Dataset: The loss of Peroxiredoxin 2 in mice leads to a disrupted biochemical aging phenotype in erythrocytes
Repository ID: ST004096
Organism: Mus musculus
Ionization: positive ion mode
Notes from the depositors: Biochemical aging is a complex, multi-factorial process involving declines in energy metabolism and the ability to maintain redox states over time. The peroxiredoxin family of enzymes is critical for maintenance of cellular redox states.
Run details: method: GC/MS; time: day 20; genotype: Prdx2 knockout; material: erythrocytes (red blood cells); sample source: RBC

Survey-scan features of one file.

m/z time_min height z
82.1 4.85 1.0e6 -
55.1 4.85 9.6e5 -
59.1 4.85 5.5e5 -
83.1 4.85 5.3e5 -
89.2 4.85 2.7e5 -
67.1 4.85 1.1e6 1
81.1 4.85 1.0e6 -
70.0 4.85 3.7e5 -
143.1 4.88 1.7e6 1
72.2 4.88 5.8e5 -
70.0 4.88 3.7e5 -
142.4 4.88 3.6e5 -
188.2 4.88 3.1e5 1
73.0 4.92 3.2e6 1
102.1 4.92 2.9e6 1
147.1 4.92 1.7e6 1
72.1 4.92 3.1e5 -
188.2 5.01 5.2e5 1
130.2 5.01 6.3e5 -
174.3 5.01 3.2e5 1
72.1 5.01 3.2e5 -
354.6 5.02 3.4e5 -
73.0 5.03 3.8e6 1
267.1 5.03 1.6e6 1
355.1 5.03 1.1e6 1
158.1 5.08 6.6e5 -
72.3 5.08 4.2e5 -
147.1 5.10 8.9e5 -
191.2 5.12 5.2e5 -
192.1 5.21 3.3e5 -
281.1 5.31 3.9e5 1
91.1 5.31 3.1e6 -
92.1 5.31 2.0e6 1
148.2 5.31 1.1e6 1
147.1 5.31 9.3e5 -
77.0 5.31 4.6e5 -
65.1 5.31 3.6e5 -
78.1 5.31 2.9e5 -
105.1 5.32 3.0e5 1
90.3 5.32 2.8e5 -
